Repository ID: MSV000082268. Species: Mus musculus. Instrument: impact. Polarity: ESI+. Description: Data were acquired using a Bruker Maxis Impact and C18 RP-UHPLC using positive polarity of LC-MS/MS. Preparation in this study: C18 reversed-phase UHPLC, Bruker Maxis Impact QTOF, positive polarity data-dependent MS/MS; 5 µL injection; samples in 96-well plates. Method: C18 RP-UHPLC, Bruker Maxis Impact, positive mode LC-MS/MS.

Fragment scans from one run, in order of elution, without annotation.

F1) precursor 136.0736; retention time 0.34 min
82.039 (18)
91.053 (51)
92.024 (8)
92.057 (6)
94.040 (19)
107.047 (41)
110.034 (99)
119.033 (100)
120.018 (6)
120.036 (5)

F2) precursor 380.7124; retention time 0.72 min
136.060 (14)
148.059 (4)
162.075 (24)
188.054 (18)
192.049 (17)
206.065 (13)
234.060 (16)
252.070 (100)

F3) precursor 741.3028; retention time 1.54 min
138.054 (13)
167.034 (30)
179.032 (10)
186.076 (19)
189.085 (14)
197.044 (15)
204.085 (18)
229.118 (21)
256.078 (17)
274.091 (100)
275.094 (10)
288.155 (9)
292.103 (36)
306.164 (23)
399.189 (12)
417.199 (13)
534.276 (61)
535.284 (25)

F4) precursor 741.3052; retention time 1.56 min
167.034 (18)
179.034 (11)
186.073 (9)
189.087 (11)
197.041 (14)
204.086 (14)
229.117 (16)
256.077 (15)
270.144 (7)
274.090 (100)
275.092 (20)
292.101 (26)
306.164 (17)
316.147 (14)
366.144 (8)
417.193 (11)
534.274 (41)
535.285 (12)

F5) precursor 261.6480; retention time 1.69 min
84.044 (5)
84.081 (11)
103.052 (18)
104.053 (4)
120.079 (100)
121.082 (4)
129.100 (5)
130.084 (14)
138.088 (5)
147.111 (6)
156.099 (4)
183.112 (7)
188.067 (5)
201.122 (5)

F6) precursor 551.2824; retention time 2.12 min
120.079 (100)
121.082 (10)
129.100 (19)
130.084 (11)
147.111 (18)
186.123 (9)
204.132 (53)
205.136 (6)
207.111 (6)
261.121 (24)
262.124 (6)
273.156 (6)
291.164 (60)
292.166 (9)
330.143 (8)
438.234 (18)
439.234 (4)
551.282 (86)

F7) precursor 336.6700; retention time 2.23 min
70.065 (11)
91.053 (22)
109.074 (12)
119.047 (18)
120.078 (14)
124.085 (78)
125.087 (8)
136.073 (100)
137.076 (10)
147.042 (7)
170.090 (99)
171.095 (9)
183.147 (14)
190.094 (7)
235.118 (11)
263.111 (8)
281.123 (25)
299.134 (21)

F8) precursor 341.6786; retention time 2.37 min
86.094 (20)
95.059 (5)
110.070 (100)
111.074 (5)
120.078 (10)
122.069 (5)
132.100 (6)
156.072 (8)
159.072 (8)
207.085 (8)
212.096 (10)
221.098 (9)
235.081 (6)
238.119 (7)
252.106 (11)
253.098 (9)
306.118 (10)
324.129 (7)

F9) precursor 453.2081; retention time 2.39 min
70.064 (8)
110.069 (8)
120.079 (100)
121.082 (7)
136.072 (7)
141.100 (11)
158.090 (9)
169.094 (11)
175.115 (15)
177.099 (77)
178.102 (8)
203.103 (9)
205.095 (15)
255.143 (44)
272.169 (15)
288.077 (15)
343.207 (19)
359.120 (7)

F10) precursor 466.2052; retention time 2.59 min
91.053 (6)
102.053 (8)
119.047 (9)
120.079 (25)
129.100 (9)
130.083 (8)
136.074 (100)
137.077 (10)
147.043 (5)
147.111 (11)
189.084 (6)
231.109 (7)
249.121 (16)
258.143 (7)
265.117 (9)
277.115 (7)
363.186 (10)

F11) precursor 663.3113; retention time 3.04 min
136.072 (10)
145.059 (15)
155.079 (14)
175.116 (19)
185.088 (9)
187.104 (18)
202.080 (20)
247.108 (10)
285.116 (14)
303.129 (11)
304.128 (10)
358.133 (12)
368.154 (10)
386.164 (20)
404.178 (10)
628.342 (100)
629.345 (46)
630.351 (10)

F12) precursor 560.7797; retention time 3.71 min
120.079 (16)
132.101 (14)
136.074 (18)
185.090 (13)
201.122 (9)
213.085 (22)
223.106 (100)
224.110 (8)
229.153 (16)
251.100 (31)
270.106 (10)
287.134 (26)
370.177 (8)
380.145 (32)
381.150 (12)
398.167 (22)
399.170 (9)
497.240 (9)

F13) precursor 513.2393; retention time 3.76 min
110.069 (27)
120.079 (26)
136.073 (51)
166.060 (18)
174.088 (9)
192.100 (15)
193.094 (9)
207.122 (16)
215.136 (35)
235.116 (41)
237.121 (100)
238.126 (13)
257.139 (13)
283.142 (9)
285.133 (16)
364.175 (9)
382.186 (15)
400.160 (9)

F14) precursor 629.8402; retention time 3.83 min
86.096 (12)
104.049 (9)
120.079 (13)
157.096 (11)
159.088 (10)
173.127 (33)
185.091 (8)
201.122 (41)
202.126 (8)
213.085 (9)
215.141 (10)
229.153 (100)
314.206 (19)
316.184 (30)
317.193 (8)
401.239 (12)
464.253 (8)
534.219 (20)

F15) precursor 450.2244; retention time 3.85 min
86.095 (7)
120.079 (100)
121.082 (6)
130.063 (5)
143.115 (13)
146.023 (4)
170.061 (7)
175.117 (7)
177.101 (10)
191.118 (5)
205.094 (6)
213.086 (14)
233.166 (6)
235.111 (4)
279.168 (4)
284.133 (4)

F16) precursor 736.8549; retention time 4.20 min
70.065 (5)
110.068 (9)
120.078 (5)
217.135 (5)
263.136 (100)
264.140 (14)
270.107 (25)
378.158 (5)
383.190 (6)
400.161 (33)
401.163 (7)
463.219 (5)
532.240 (26)
533.242 (7)
558.245 (9)
586.237 (8)
714.296 (20)
715.295 (8)

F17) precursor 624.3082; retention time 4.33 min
477.988 (4)
540.006 (11)
622.029 (100)

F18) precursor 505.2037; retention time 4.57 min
151.072 (9)
199.018 (5)
329.171 (100)
330.173 (21)
355.262 (35)
356.264 (6)
363.146 (6)
373.272 (8)
505.205 (54)

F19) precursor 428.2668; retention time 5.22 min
145.099 (5)
147.116 (5)
159.115 (5)
199.145 (5)
213.162 (6)
227.177 (4)
245.151 (6)
247.166 (5)
355.262 (100)
356.265 (23)
373.275 (5)
411.220 (14)
412.223 (4)

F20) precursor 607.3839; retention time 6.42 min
151.073 (100)
152.076 (12)
175.073 (68)
176.076 (11)
216.075 (12)
217.083 (48)
218.088 (6)
247.095 (29)
248.099 (8)
291.084 (29)
292.089 (6)
309.096 (4)
496.354 (37)
497.363 (10)

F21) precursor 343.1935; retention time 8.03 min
151.004 (6)
183.029 (7)
201.043 (7)
229.071 (6)
263.092 (5)
343.193 (100)
